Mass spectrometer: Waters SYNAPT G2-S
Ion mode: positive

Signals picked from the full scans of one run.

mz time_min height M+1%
285.331 3.29 8.0e2 -
230.142 3.32 8.0e2 -
144.095 3.32 4.0e2 -
85.021 3.35 3.6e3 -
1054.338 3.35 1.4e3 -
1130.373 3.35 8.1e2 -
542.575 3.35 5.7e2 -
130.135 3.35 5.3e2 -
528.520 3.35 3.7e2 -
316.247 3.38 1.6e5 15
257.171 3.38 2.1e3 -
338.231 3.38 1.7e3 20
354.205 3.38 8.1e2 -
460.483 3.38 6.1e2 -
91.046 3.38 4.0e2 -
245.229 3.38 3.7e2 -
687.220 3.44 1.9e3 -
355.070 3.44 1.5e3 -
338.230 3.44 1.5e3 23
279.153 3.44 1.1e3 -
537.175 3.47 1.5e3 -
1132.361 3.47 5.8e2 -
910.299 3.47 4.5e2 -
705.148 3.51 4.9e2 -
240.224 3.54 4.2e2 -
614.194 3.60 5.8e2 -
539.173 3.60 4.1e2 -
908.290 3.66 2.0e3 33
430.093 3.66 4.2e2 -
1130.364 3.69 8.6e2 -
1058.340 3.69 5.2e2 -
711.224 3.69 3.9e2 -
612.197 3.73 2.7e3 -
983.309 3.73 1.1e3 -
366.410 3.73 4.5e2 -
242.280 3.79 1.1e3 -
112.888 3.79 9.5e2 -
221.079 3.79 5.3e2 -
873.294 3.79 3.7e2 -
835.266 3.82 1.5e3 57
538.178 3.82 6.4e2 -
693.197 3.82 5.4e2 -
333.031 3.82 4.3e2 -
550.638 3.88 1.4e3 40
982.314 3.91 1.8e3 -
761.243 3.91 1.5e3 -
229.139 3.98 6.4e3 15
127.105 3.98 5.4e2 -
267.096 3.98 5.0e2 -
171.143 3.98 4.3e2 -
288.214 4.01 2.6e5 13
85.021 4.01 4.1e3 -
251.121 4.01 1.6e3 20
326.173 4.01 9.2e2 -
984.304 4.01 5.4e2 -
614.198 4.07 4.5e2 -
422.475 4.10 5.5e2 -
305.301 4.13 7.2e3 -
981.315 4.13 1.5e3 -
269.096 4.13 1.3e3 -
614.191 4.13 4.7e2 -
141.131 4.13 4.7e2 -
332.958 4.13 3.9e2 -
522.608 4.13 3.8e2 -
908.289 4.16 1.9e3 -
114.886 4.16 4.6e2 -
282.050 4.20 4.4e2 -
1129.367 4.28 9.9e2 -
710.227 4.28 7.3e2 -
214.248 4.32 2.2e3 -
335.341 4.32 8.2e2 -
516.252 4.32 4.6e2 -
327.380 4.35 5.4e2 -
873.294 4.38 3.7e2 -
911.290 4.38 3.6e2 -
270.099 4.42 3.7e2 -
332.406 4.45 2.5e3 -
241.268 4.45 2.0e3 -
1130.375 4.45 5.4e2 -
1057.324 4.45 4.0e2 -
269.300 4.50 8.4e2 -
874.293 4.50 5.1e2 -
503.121 4.50 3.9e2 -
836.268 4.54 7.3e2 -
332.966 4.57 4.2e2 -
752.266 4.60 7.1e2 -
1131.349 4.60 4.4e2 93
440.216 4.60 4.1e2 -
910.299 4.63 5.5e2 -
128.947 4.63 4.6e2 -
112.889 4.63 4.1e2 -
981.317 4.69 1.6e3 -
947.321 4.69 9.0e2 95
1021.345 4.69 7.7e2 -
1023.344 4.69 7.0e2 -
570.608 4.69 6.3e2 -
111.084 4.69 6.2e2 -
346.310 4.69 4.9e2 -
875.295 4.69 4.2e2 -
530.540 4.69 3.9e2 -
571.610 4.72 3.9e2 -
281.049 4.75 7.4e2 -
335.341 4.79 6.8e2 -
516.549 4.82 1.1e3 -
240.228 4.85 4.5e2 -
283.169 4.85 3.7e2 -
982.302 4.91 8.4e2 -
1057.349 4.91 5.1e2 -
260.629 4.91 4.8e2 -
280.245 4.91 4.0e2 -
194.112 4.94 4.4e2 -
201.106 4.97 1.8e4 14
223.089 4.97 2.0e3 -
99.072 4.97 1.1e3 -
144.095 4.97 8.1e2 -
984.316 4.97 5.4e2 -
260.744 4.97 4.4e2 -
260.293 4.97 3.8e2 -
260.182 5.00 4.9e5 12
85.021 5.00 1.3e4 5
282.165 5.00 1.4e3 -
60.073 5.00 7.1e2 -
260.715 5.00 4.6e2 -
910.295 5.04 4.7e2 -
327.381 5.04 4.4e2 -
298.139 5.04 4.1e2 -
983.326 5.07 5.3e2 -
333.005 5.07 4.3e2 -
460.488 5.07 4.1e2 -
348.328 5.12 5.0e2 -
687.224 5.16 8.6e2 -
288.213 5.16 4.1e2 -
516.250 5.19 4.1e2 -
710.224 5.22 6.5e2 -
1128.353 5.22 5.1e2 -
837.268 5.22 3.9e2 -
836.258 5.29 4.3e2 -
368.427 5.34 3.7e2 -
488.516 5.37 5.6e2 -
202.174 5.41 5.1e2 -
305.154 5.41 4.9e2 -
536.176 5.44 8.8e2 -
763.242 5.44 4.5e2 -
217.101 5.44 4.0e2 -
335.344 5.47 5.0e2 -
286.308 5.52 4.3e2 -
762.233 5.52 4.1e2 -
144.921 5.52 4.1e2 -
91.046 5.52 4.0e2 -
947.328 5.59 4.4e2 -
332.304 5.62 5.4e2 26
346.309 5.65 5.9e2 -
551.644 5.69 5.8e2 -
875.295 5.69 4.0e2 -
181.027 5.69 3.9e2 -
366.408 5.69 3.8e2 -
1054.348 5.81 5.2e2 -
144.920 5.81 5.2e2 -
537.175 5.81 3.8e2 -
183.187 5.84 2.0e3 -
320.293 5.87 6.2e2 -
327.381 5.87 4.3e2 -
984.305 5.90 4.5e2 -
516.254 5.90 3.8e2 44
283.172 5.90 3.7e2 -
202.176 5.96 4.6e2 -
160.894 5.99 4.2e2 -
551.638 5.99 3.9e2 -
909.275 5.99 3.8e2 -
1057.341 6.02 3.7e2 -
348.326 6.09 7.4e2 -
305.155 6.12 5.0e2 -
364.323 6.17 4.1e2 -
225.155 6.21 4.8e2 -
240.225 6.24 5.8e2 -
910.283 6.24 4.5e2 -
120.974 6.24 3.7e2 -
240.221 6.27 5.1e2 -
246.229 6.27 3.8e2 -
909.302 6.27 3.7e2 -
516.249 6.30 6.8e2 -
179.029 6.36 6.5e2 -
834.270 6.39 1.3e3 -
1055.332 6.39 5.9e2 -
272.257 6.39 5.1e2 -
836.272 6.39 4.8e2 -
1057.336 6.42 5.6e2 -
362.306 6.42 5.3e2 -
368.425 6.42 3.8e2 -
388.397 6.46 4.7e2 -
688.218 6.46 4.6e2 -
269.300 6.49 5.5e2 -
460.485 6.49 5.4e2 -
246.225 6.49 4.6e2 -
242.277 6.61 5.6e2 -
259.279 6.61 3.7e2 -
215.217 6.67 8.5e2 -
171.143 6.74 4.2e2 -
327.199 6.74 4.0e2 -
182.184 6.79 1.3e4 -
